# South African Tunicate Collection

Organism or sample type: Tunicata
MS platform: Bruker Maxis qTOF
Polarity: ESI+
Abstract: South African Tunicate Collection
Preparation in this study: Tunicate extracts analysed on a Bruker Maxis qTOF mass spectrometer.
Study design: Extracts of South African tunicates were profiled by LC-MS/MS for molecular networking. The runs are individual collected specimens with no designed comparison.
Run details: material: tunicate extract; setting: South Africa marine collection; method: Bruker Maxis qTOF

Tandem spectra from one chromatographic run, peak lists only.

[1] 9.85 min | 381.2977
# Peak m/z,rel_int (%)
109.100,2.9
150.078,2.4
179.002,2.4
184.077,4.3
215.188,2.0
253.196,1.9
280.071,2.3
308.755,2.3
314.317,2.4
338.335,2.6
363.284,3.1
379.240,1.6
379.276,4.5
379.716,2.7
381.297,100.0

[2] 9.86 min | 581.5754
# Peak m/z,rel_int (%)
184.076,2.7
193.045,3.4
223.104,3.3
303.300,3.3
316.288,2.8
331.310,2.3
333.175,3.4
345.328,2.6
359.343,4.2
371.990,3.3
553.553,2.2
565.556,2.5
579.282,2.5
579.370,3.1
579.492,3.9
581.577,100.0

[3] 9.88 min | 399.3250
# Peak m/z,rel_int (%)
109.105,4.0
131.085,3.7
135.077,4.6
135.116,3.2
137.137,4.1
147.111,4.2
149.133,3.8
159.117,2.9
173.134,4.1
175.110,3.5
184.071,7.9
253.195,3.6
281.164,4.3
363.324,4.0
381.318,8.1
383.300,2.8
384.288,4.2
397.189,2.9
397.300,5.5
399.326,100.0

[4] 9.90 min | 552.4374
# Peak m/z,rel_int (%)
95.089,7.5
104.107,11.8
115.024,13.9
115.866,7.5
125.002,8.2
139.079,7.3
159.087,7.5
163.114,9.5
177.098,5.9
184.072,34.9
223.099,5.8
249.109,11.6
251.094,20.9
269.100,12.5
279.121,10.8
292.155,12.2
294.131,7.1
308.147,9.6
367.293,18.1
385.314,34.9
386.317,14.1
387.320,10.0
421.299,11.2
538.990,7.8
549.342,24.6
550.337,16.5
550.480,7.4
552.438,100.0

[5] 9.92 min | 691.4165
# Peak m/z,rel_int (%)
168.104,2.6
184.073,32.0
204.128,2.7
219.177,2.6
220.191,3.0
238.260,3.1
279.126,2.4
285.158,2.0
311.258,5.2
312.277,2.3
325.281,6.9
326.181,1.9
329.247,1.8
333.166,5.1
334.166,2.3
337.093,1.9
449.277,3.3
547.480,2.6
547.495,6.3
549.488,9.7
550.490,3.2
550.524,2.3
565.388,2.7
688.453,3.3
689.416,3.7
689.502,3.1
691.418,100.0

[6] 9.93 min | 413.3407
# Peak m/z,rel_int (%)
105.069,5.3
107.086,4.1
119.089,9.9
121.100,8.7
131.088,7.0
133.099,8.0
135.115,6.3
143.100,5.0
145.097,4.5
147.117,6.7
157.102,9.6
161.100,6.8
161.137,5.5
171.118,4.4
175.113,11.5
181.098,5.7
184.075,9.3
189.127,8.4
199.151,5.4
208.128,6.2
210.136,12.8
211.152,6.7
253.155,5.3
270.794,6.0
396.333,11.1
402.853,6.2
411.319,12.1
413.341,100.0

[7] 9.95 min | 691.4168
# Peak m/z,rel_int (%)
107.045,5.3
109.098,5.5
135.954,5.2
168.079,7.4
171.043,5.5
184.073,51.6
203.143,5.2
207.214,5.5
215.143,4.6
269.106,3.6
296.189,5.4
311.253,6.1
312.274,5.1
333.168,16.8
334.162,3.7
337.103,15.0
389.218,6.5
406.221,3.8
411.322,3.8
547.464,7.7
548.475,8.1
549.486,7.8
550.474,3.8
679.436,5.5
687.468,5.8
688.503,9.1
689.399,5.4
691.417,100.0

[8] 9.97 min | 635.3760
# Peak m/z,rel_int (%)
131.088,7.0
133.099,4.8
159.081,5.6
177.091,7.6
187.076,14.8
189.094,4.8
205.086,23.7
211.098,6.6
215.069,6.6
223.096,4.0
233.082,16.9
234.086,4.3
234.155,4.1
251.091,24.5
252.093,12.1
269.103,22.6
270.104,4.5
325.172,6.6
363.250,4.2
403.210,6.9
460.263,5.5
463.232,8.3
515.334,6.7
575.355,8.6
576.354,6.9
632.410,10.3
633.412,9.1
635.375,100.0

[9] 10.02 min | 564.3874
# Peak m/z,rel_int (%)
151.075,5.6
156.069,5.8
174.077,6.8
184.079,8.1
218.113,5.3
240.121,21.3
241.128,5.0
258.134,23.0
259.140,13.3
280.111,8.1
348.244,6.5
370.260,26.3
391.211,7.7
392.243,15.0
451.221,5.3
452.251,6.1
482.386,10.8
504.358,14.1
506.390,5.8
540.829,9.2
561.393,9.6
562.411,9.7
564.385,100.0

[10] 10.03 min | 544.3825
# Peak m/z,rel_int (%)
133.066,24.3
137.058,32.5
156.067,22.2
161.060,55.4
179.074,36.2
185.080,55.4
189.055,30.4
197.081,25.2
207.066,18.7
212.126,18.0
225.076,83.2
240.127,16.4
258.133,28.7
281.140,27.1
282.140,17.5
355.208,67.0
370.263,32.5
371.263,23.4
411.277,38.5
412.263,27.8
467.339,38.3
468.330,18.9
482.382,100.0
483.394,38.8
484.381,17.1
541.352,16.6
542.403,26.9
544.376,24.1

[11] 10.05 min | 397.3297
# Peak m/z,rel_int (%)
151.154,8.2
181.113,7.5
184.072,22.5
225.176,7.4
369.321,11.1
388.827,5.8
395.254,10.5
395.321,11.0
397.329,100.0

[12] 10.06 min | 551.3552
# Peak m/z,rel_int (%)
121.064,9.2
125.000,3.7
137.062,5.5
139.076,21.2
151.078,4.9
161.059,13.4
167.071,31.5
168.076,4.1
179.070,8.3
183.064,4.6
184.071,5.6
185.082,20.3
186.087,3.8
207.066,8.2
211.094,3.4
225.078,12.4
226.080,3.6
266.143,4.0
377.197,7.8
378.193,3.8
379.210,4.4
437.214,5.5
439.229,4.4
489.315,9.1
490.323,5.0
491.328,11.1
549.341,87.1
551.355,100.0

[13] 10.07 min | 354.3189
# Peak m/z,rel_int (%)
99.061,6.6
101.039,6.3
117.073,8.8
137.100,7.9
147.085,6.8
161.062,8.6
191.157,8.4
241.077,8.4
251.273,6.8
295.281,19.7
296.274,6.3
297.281,12.5
313.259,11.2
313.292,48.5
314.294,21.6
315.294,15.8
331.302,100.0
332.304,28.0
333.304,9.3
338.343,15.2
349.313,5.6
354.316,40.0

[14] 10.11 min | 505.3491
# Peak m/z,rel_int (%)
141.139,6.8
184.078,9.5
279.079,6.0
281.105,4.9
282.098,6.5
393.223,18.9
394.232,8.5
481.368,4.3
503.282,6.1
503.335,21.9
505.350,100.0

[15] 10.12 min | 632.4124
# Peak m/z,rel_int (%)
128.045,9.5
177.090,6.9
211.093,7.3
216.141,12.9
218.160,7.8
223.093,11.0
225.030,8.8
233.083,8.3
236.174,5.8
248.126,11.0
262.142,9.1
292.149,8.9
334.172,6.1
389.224,9.7
404.205,9.2
460.270,11.2
463.304,6.2
520.283,6.4
568.409,8.4
569.419,9.1
569.467,11.9
571.368,11.8
572.395,19.1
573.405,6.6
629.413,23.5
630.404,20.8
630.529,7.6
632.413,100.0

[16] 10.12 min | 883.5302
# Peak m/z,rel_int (%)
184.074,22.5
385.230,5.8
413.244,5.8
415.183,11.2
463.294,5.4
473.248,7.7
478.318,5.7
505.352,9.2
506.351,6.2
545.374,5.3
549.341,9.3
550.335,5.9
551.349,7.0
577.365,8.4
605.333,8.0
607.357,9.6
620.295,9.4
624.581,10.4
627.529,12.3
693.395,9.6
751.450,9.2
795.389,7.8
879.574,5.8
880.559,7.8
880.667,5.8
881.599,7.3
881.742,11.6
883.532,100.0

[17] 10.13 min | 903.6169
# Peak m/z,rel_int (%)
184.072,3.0
351.184,7.2
352.182,5.5
454.261,2.8
463.303,100.0
464.306,25.6
465.317,29.5
466.323,9.6
591.393,4.5
592.379,3.8
759.573,4.0
843.520,2.8
844.510,3.3
899.703,2.7
900.543,3.4
901.573,3.9
901.708,5.5

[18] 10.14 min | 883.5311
# Peak m/z,rel_int (%)
125.134,4.7
154.102,6.0
168.082,4.8
184.073,14.9
231.230,5.0
283.017,5.1
334.203,6.0
349.214,3.6
413.256,4.5
441.374,4.2
443.376,4.3
463.297,3.5
464.302,3.9
472.246,4.7
476.844,5.1
505.803,5.0
528.305,4.4
549.341,4.1
579.380,4.8
583.374,4.7
584.405,5.7
624.578,5.6
625.505,3.5
627.530,5.0
661.404,5.8
880.567,8.9
881.599,9.6
883.532,100.0

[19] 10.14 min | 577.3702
# Peak m/z,rel_int (%)
133.102,10.8
177.112,9.7
184.070,14.3
203.053,12.3
238.100,13.8
241.074,17.4
301.130,11.4
344.326,9.9
347.181,11.0
353.117,16.5
385.348,8.8
449.269,11.2
458.408,13.0
465.247,21.1
467.246,8.8
497.484,12.5
574.533,8.6
575.358,16.5
575.859,20.2
577.373,100.0

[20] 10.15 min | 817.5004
# Peak m/z,rel_int (%)
184.074,100.0
193.157,8.5
265.257,13.6
298.181,8.1
326.174,7.9
337.105,8.0
344.183,15.4
345.168,7.8
350.194,7.8
372.176,8.5
381.296,13.2
390.186,9.3
391.189,7.5
393.218,8.3
463.298,9.8
503.336,9.0
504.341,12.1
505.352,25.5
656.617,8.1
696.431,8.0
735.500,7.3
756.462,23.8
757.489,9.0
758.474,8.3
813.468,8.3
814.523,7.4
815.621,10.2
817.505,36.1

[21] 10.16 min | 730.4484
# Peak m/z,rel_int (%)
184.075,36.1
255.133,7.3
255.157,6.4
260.166,14.4
273.149,8.0
282.151,6.5
300.163,7.2
306.170,20.7
307.174,6.9
318.169,7.7
319.161,6.0
325.190,6.7
328.154,7.3
336.174,6.9
346.165,29.2
347.173,6.8
364.180,7.8
498.282,7.4
558.312,6.9
559.300,9.3
587.532,6.2
610.404,8.8
670.423,14.1
671.428,11.6
672.450,8.6
727.494,6.2
728.549,10.3
730.448,100.0

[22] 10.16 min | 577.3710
# Peak m/z,rel_int (%)
135.088,13.5
169.052,10.8
179.073,9.6
184.070,21.1
241.068,9.6
297.126,22.3
297.239,9.3
301.140,9.3
331.306,13.2
334.254,15.4
335.105,16.7
337.112,10.3
344.314,22.1
359.343,14.7
364.260,15.4
365.232,15.4
421.260,17.2
427.267,13.2
446.258,10.0
455.425,14.0
465.240,15.0
467.268,15.4
497.490,12.0
574.341,10.5
574.421,42.7
575.365,19.6
575.535,16.4
577.371,100.0

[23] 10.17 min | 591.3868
# Peak m/z,rel_int (%)
175.119,5.4
184.075,16.2
207.123,6.1
212.110,7.7
281.059,5.5
311.267,7.7
353.168,5.5
355.066,24.0
356.067,6.5
357.067,5.9
367.141,10.0
417.212,5.6
478.278,26.6
479.269,10.2
588.411,5.7
589.423,14.6
589.477,9.6
591.389,100.0

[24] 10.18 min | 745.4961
# Peak m/z,rel_int (%)
125.001,11.5
168.080,11.0
184.074,100.0
185.079,7.2
186.131,5.9
249.162,7.2
259.098,7.4
267.167,7.7
277.159,7.2
291.219,6.3
295.164,6.9
309.184,7.4
379.233,6.4
389.279,8.0
408.287,6.3
510.363,7.0
551.372,6.2
573.348,9.3
663.502,11.0
685.474,15.5
686.492,13.6
687.474,7.7
714.546,7.0
729.464,6.3
741.518,12.2
742.551,8.2
743.567,15.7
745.496,65.8

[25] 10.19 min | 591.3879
# Peak m/z,rel_int (%)
166.061,4.5
181.093,5.7
219.092,9.0
239.097,5.2
251.194,4.5
253.122,6.3
261.164,6.0
266.994,6.7
364.239,4.4
367.140,8.0
414.297,4.4
449.399,11.7
450.407,5.4
478.270,13.9
479.265,6.3
517.468,7.1
573.388,4.5
589.379,6.1
589.483,4.3
591.387,100.0

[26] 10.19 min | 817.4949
# Peak m/z,rel_int (%)
124.999,10.3
182.930,6.8
184.075,100.0
280.167,7.9
326.170,12.2
332.189,10.9
345.173,6.6
354.166,9.9
372.185,13.9
505.341,9.0
533.318,7.6
563.353,7.7
632.558,7.5
633.571,6.7
634.589,7.4
644.370,9.0
646.367,9.3
656.621,15.2
657.626,12.7
696.441,10.6
756.461,7.8
757.480,9.8
758.487,10.8
814.484,8.2
814.536,7.4
815.545,7.9
815.617,18.4
817.492,55.4

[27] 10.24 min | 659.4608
# Peak m/z,rel_int (%)
134.069,8.4
181.153,10.1
184.074,11.2
190.091,8.0
192.186,7.4
200.122,8.1
233.077,7.7
236.096,9.0
251.141,15.8
267.183,8.8
269.155,8.4
279.086,20.4
297.099,17.1
298.099,10.7
353.168,12.5
354.163,11.7
357.256,12.8
375.188,15.8
413.299,9.6
416.925,9.5
465.331,9.2
522.356,10.9
563.482,9.8
577.455,8.8
600.441,8.7
656.435,11.4
657.449,11.0
659.463,100.0

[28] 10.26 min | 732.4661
# Peak m/z,rel_int (%)
117.089,10.7
184.075,100.0
242.156,12.8
243.141,8.8
253.077,10.6
260.166,11.2
271.080,10.3
277.157,13.7
288.156,10.0
293.190,8.5
300.163,8.6
304.157,8.5
306.169,39.0
307.168,11.0
333.167,15.5
339.286,11.2
379.201,9.5
383.212,9.2
477.317,16.9
500.299,11.4
560.312,12.7
612.424,11.5
670.419,10.9
671.442,10.1
672.436,15.7
674.443,8.6
730.450,45.6
732.465,89.1

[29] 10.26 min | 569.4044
# Peak m/z,rel_int (%)
135.079,9.9
161.059,19.1
162.065,5.1
163.076,28.3
164.084,5.2
179.070,8.1
181.050,47.3
181.086,5.8
182.053,7.1
191.067,11.5
205.088,8.6
207.065,22.7
208.072,7.2
209.081,17.1
223.099,18.7
235.059,41.0
236.065,6.9
253.072,100.0
254.076,14.3
271.081,11.2
309.133,25.4
310.139,5.5
311.292,8.3
327.143,27.2
328.144,5.8
439.270,7.2
566.371,5.6
567.292,9.6

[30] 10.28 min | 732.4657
# Peak m/z,rel_int (%)
111.046,6.6
124.996,7.6
126.029,6.2
181.054,8.6
184.074,40.2
207.066,11.0
242.155,11.8
253.068,12.4
260.168,5.8
270.149,9.3
271.077,6.5
271.151,5.9
288.154,8.6
302.136,6.7
304.155,9.7
306.172,20.1
324.181,6.3
349.179,6.2
477.312,8.4
478.323,7.0
495.320,6.1
500.292,9.1
613.427,6.5
672.440,15.4
673.451,6.4
729.497,7.5
730.447,14.4
732.466,100.0

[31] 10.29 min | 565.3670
# Peak m/z,rel_int (%)
135.080,11.7
153.091,4.0
161.062,6.9
163.077,10.1
179.071,14.2
181.049,10.9
181.087,6.4
196.074,4.0
197.081,16.6
207.066,11.7
209.081,4.2
215.098,5.3
216.135,7.8
223.096,6.5
225.080,4.2
235.063,10.0
253.071,23.6
279.082,5.6
309.135,8.1
327.143,11.8
391.210,8.4
392.203,4.5
451.233,9.3
503.334,5.6
504.337,5.8
562.400,9.8
563.356,100.0
565.367,13.9

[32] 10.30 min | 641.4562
# Peak m/z,rel_int (%)
207.138,25.2
216.137,31.5
232.129,21.8
234.146,23.5
235.144,22.7
244.134,17.3
260.128,21.8
262.146,46.8
278.140,25.2
280.154,60.1
281.151,18.1
298.164,50.1
302.138,26.7
340.176,25.2
389.188,15.9
414.259,19.6
452.300,19.8
453.303,16.1
472.265,22.1
474.285,41.8
477.319,71.5
478.316,17.1
526.391,25.0
534.306,42.5
584.393,19.8
586.405,31.9
639.433,44.8
641.448,100.0

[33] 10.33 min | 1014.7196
# Peak m/z,rel_int (%)
171.067,1.3
197.080,1.2
236.128,1.1
254.140,1.6
388.243,1.0
448.267,1.6
477.320,15.5
478.322,3.1
479.327,1.3
500.369,3.5
501.376,1.2
558.376,18.9
559.382,6.5
560.393,100.0
561.397,32.6
562.400,6.6
563.353,14.6
564.360,4.8
565.369,3.0

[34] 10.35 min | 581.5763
# Peak m/z,rel_int (%)
127.041,1.0
130.157,1.0
150.100,1.0
177.089,1.7
206.048,1.1
210.110,2.3
238.108,3.0
291.274,1.1
298.295,1.0
316.296,1.3
317.295,1.3
331.310,4.0
332.313,1.0
359.346,3.7
360.334,1.2
368.240,3.6
385.365,1.5
399.384,1.3
413.385,1.1
469.442,1.1
477.327,1.0
483.473,1.2
497.482,1.4
578.769,1.0
579.349,1.0
579.406,1.1
579.818,1.0
581.578,100.0

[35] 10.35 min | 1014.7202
# Peak m/z,rel_int (%)
236.129,1.5
388.237,2.0
448.265,2.3
477.320,11.5
478.320,3.3
479.328,1.2
500.368,5.1
501.371,1.4
503.334,1.3
556.416,1.4
558.375,8.9
559.383,4.3
560.393,100.0
561.395,33.5
562.397,6.6
563.354,6.2
564.359,2.0

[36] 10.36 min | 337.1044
# Peak m/z,rel_int (%)
256.266,24.2
257.270,4.9
293.175,4.7
335.176,6.5
335.230,6.5
335.299,8.4
337.106,100.0

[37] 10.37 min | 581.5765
# Peak m/z,rel_int (%)
126.155,1.0
168.112,1.1
182.045,1.3
210.112,1.1
238.106,3.2
239.109,1.6
256.116,1.8
277.823,1.1
296.185,1.0
316.294,1.5
331.310,3.3
343.302,1.0
344.322,2.7
346.290,1.1
359.338,2.0
360.339,1.2
368.235,2.8
369.250,1.6
385.356,1.6
400.392,1.3
427.408,1.0
434.794,1.0
455.088,1.0
470.315,1.1
539.525,1.1
553.547,1.0
571.658,1.0
581.577,100.0

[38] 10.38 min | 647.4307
# Peak m/z,rel_int (%)
161.095,10.4
188.145,13.0
189.123,17.3
206.122,10.4
214.126,10.7
216.142,17.6
232.139,12.5
234.149,12.1
244.134,9.9
260.123,11.5
262.141,16.6
278.136,10.9
302.136,16.8
337.108,16.1
345.147,9.9
361.217,17.6
362.160,12.7
414.252,12.5
474.287,12.5
474.374,11.1
526.387,19.9
534.301,16.6
535.315,10.1
584.386,12.0
586.410,34.1
644.412,62.3
645.417,53.7
647.435,100.0

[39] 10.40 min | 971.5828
# Peak m/z,rel_int (%)
184.078,5.7
259.166,5.6
369.201,5.8
409.014,7.2
443.245,9.7
473.240,5.5
555.409,6.3
577.373,13.3
578.373,7.7
581.393,5.7
581.577,100.0
582.581,67.9
583.586,13.7
584.570,5.7
597.346,7.1
656.523,7.2
660.466,6.3
671.550,6.1
677.395,6.1
695.371,8.0
703.425,8.6
733.426,6.0
896.525,7.5
897.495,5.6
938.588,26.0
939.594,11.9
940.594,11.4
971.584,69.3

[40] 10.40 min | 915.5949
# Peak m/z,rel_int (%)
184.076,5.7
203.109,3.4
259.169,100.0
259.208,6.2
260.172,30.5
270.162,4.9
342.216,5.5
413.260,5.4
425.334,2.9
463.416,2.8
467.832,4.2
522.349,4.0
558.380,2.8
578.430,2.9
603.372,3.4
604.429,5.0
637.409,3.0
639.436,3.2
653.376,2.9
653.546,3.2
664.942,4.3
677.992,3.1
803.473,7.0
856.504,3.9
859.525,8.7
860.537,7.9
898.573,4.2
913.608,3.1

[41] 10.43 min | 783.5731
# Peak m/z,rel_int (%)
125.001,2.6
138.148,1.6
171.005,2.1
184.075,24.1
185.077,1.7
189.016,1.5
197.086,1.5
279.157,2.1
281.175,2.5
285.165,1.9
301.143,12.7
302.146,2.0
333.111,1.5
391.283,49.6
392.285,12.9
393.299,91.0
394.301,22.1
395.302,4.4
413.266,100.0
414.271,22.6
415.272,7.6
431.272,1.8
474.364,1.8
502.285,1.5
503.300,1.4
779.631,1.9
780.555,7.6
781.562,4.2

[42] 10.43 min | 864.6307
# Peak m/z,rel_int (%)
149.027,3.0
171.061,3.7
184.074,6.6
239.191,1.9
301.138,3.9
360.212,3.1
362.230,6.2
365.194,8.7
391.288,2.2
393.295,3.1
413.268,8.1
414.272,3.5
417.277,2.1
455.869,1.8
472.338,22.1
473.218,2.1
473.343,10.1
474.268,2.0
474.355,100.0
475.359,31.4
476.359,7.3
476.428,2.0
477.318,88.1
478.322,21.0
479.326,6.9
495.298,4.6
496.354,2.0
862.630,3.5

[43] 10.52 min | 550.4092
# Peak m/z,rel_int (%)
119.051,5.4
174.130,16.2
175.112,20.8
193.121,8.0
197.130,10.9
202.124,38.6
203.126,8.5
220.134,12.1
221.117,8.0
225.125,37.9
230.120,12.7
243.134,14.4
244.144,5.5
248.128,85.6
249.134,11.0
266.140,100.0
267.143,8.5
309.259,10.6
337.249,17.5
355.262,23.0
378.264,27.3
379.267,11.6
393.312,6.5
421.312,10.2
422.299,6.5
439.314,6.6
467.387,6.2
547.336,5.9

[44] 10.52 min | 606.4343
# Peak m/z,rel_int (%)
121.101,9.6
189.125,7.7
190.125,7.6
191.176,4.5
192.101,4.0
216.136,7.8
217.125,11.3
218.132,5.3
219.138,5.7
234.149,4.9
235.133,6.8
248.133,5.7
258.150,19.2
259.153,5.1
260.176,4.1
266.143,7.4
276.161,23.5
277.163,8.9
294.169,4.9
304.160,5.5
322.163,16.8
336.181,9.0
337.180,4.5
364.183,7.6
365.182,5.3
413.655,4.3
434.294,10.3
606.436,100.0

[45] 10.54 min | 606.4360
# Peak m/z,rel_int (%)
146.126,5.1
149.094,4.7
189.129,8.2
190.128,4.4
199.111,5.2
216.139,4.1
217.122,9.0
218.125,3.7
219.137,4.6
220.974,4.5
230.156,3.1
234.144,3.8
235.133,15.0
258.148,15.7
259.149,5.3
263.132,4.1
266.142,3.4
276.159,25.6
294.169,3.6
304.156,3.4
322.166,23.4
336.180,13.8
337.182,4.7
382.181,4.4
434.287,16.4
588.460,3.7
604.412,4.0
606.437,100.0

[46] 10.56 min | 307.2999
# Peak m/z,rel_int (%)
95.099,4.6
97.064,5.4
107.071,6.6
151.100,5.2
153.127,5.5
207.116,4.7
209.189,4.1
249.213,3.4
255.118,3.6
276.264,4.6
277.289,5.9
289.300,4.8
305.162,3.6
305.297,15.3
307.300,100.0

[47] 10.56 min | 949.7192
# Peak m/z,rel_int (%)
184.071,4.2
198.090,3.5
200.122,3.8
365.149,3.3
374.227,12.1
425.183,2.8
486.355,100.0
486.460,4.0
487.357,29.1
488.359,5.9
489.368,5.1
491.343,12.2
491.419,2.3
492.345,2.7
561.391,4.5
945.614,3.6
946.594,3.0

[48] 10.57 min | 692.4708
# Peak m/z,rel_int (%)
182.076,6.3
184.075,22.8
200.092,6.4
211.061,6.3
256.154,6.1
279.085,5.9
284.152,6.1
285.157,9.4
323.156,5.6
340.207,5.7
386.218,9.4
387.219,6.2
390.263,9.4
419.248,6.5
464.260,6.0
486.348,5.9
498.332,9.6
499.362,7.7
520.320,17.5
576.351,5.6
580.342,5.8
632.450,19.8
633.451,12.2
689.450,7.6
689.508,15.9
690.484,5.9
690.516,5.6
692.471,100.0

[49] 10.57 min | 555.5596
# Peak m/z,rel_int (%)
149.106,4.6
151.074,3.3
170.056,5.4
191.140,4.8
209.118,6.5
223.198,3.3
237.113,9.8
238.261,5.0
241.077,10.0
247.824,5.1
255.130,3.7
276.250,4.3
279.103,3.4
281.227,4.8
297.136,11.2
305.297,5.4
306.301,3.4
316.276,5.2
352.711,5.4
359.340,5.5
367.240,5.0
372.976,5.0
511.300,4.3
512.298,5.5
513.335,3.7
535.501,3.4
552.455,6.1
555.561,100.0

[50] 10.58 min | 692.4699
# Peak m/z,rel_int (%)
98.057,5.8
180.136,4.2
182.081,7.0
184.072,12.9
211.061,6.0
228.085,10.7
238.148,6.5
267.117,4.2
284.150,5.7
360.327,4.0
386.210,4.6
390.261,5.0
408.197,5.9
450.286,7.1
476.334,4.0
500.356,4.2
520.325,9.0
521.323,8.2
549.485,5.9
580.340,4.7
610.453,4.7
611.471,4.2
632.448,11.4
633.453,5.2
634.453,4.6
689.521,7.9
690.525,5.7
692.470,100.0

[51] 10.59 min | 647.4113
# Peak m/z,rel_int (%)
111.118,5.4
184.073,8.2
196.018,5.7
207.146,9.8
223.149,5.4
235.134,26.2
236.140,13.0
253.145,7.8
260.130,7.0
263.128,22.3
264.125,9.0
281.137,12.8
305.171,6.3
307.299,27.1
308.301,8.6
311.252,6.9
312.330,8.9
313.195,5.8
337.107,8.2
475.264,14.4
535.296,8.7
536.296,5.8
581.908,6.4
587.387,11.0
645.423,6.8
645.472,7.8
645.608,6.2
647.412,100.0
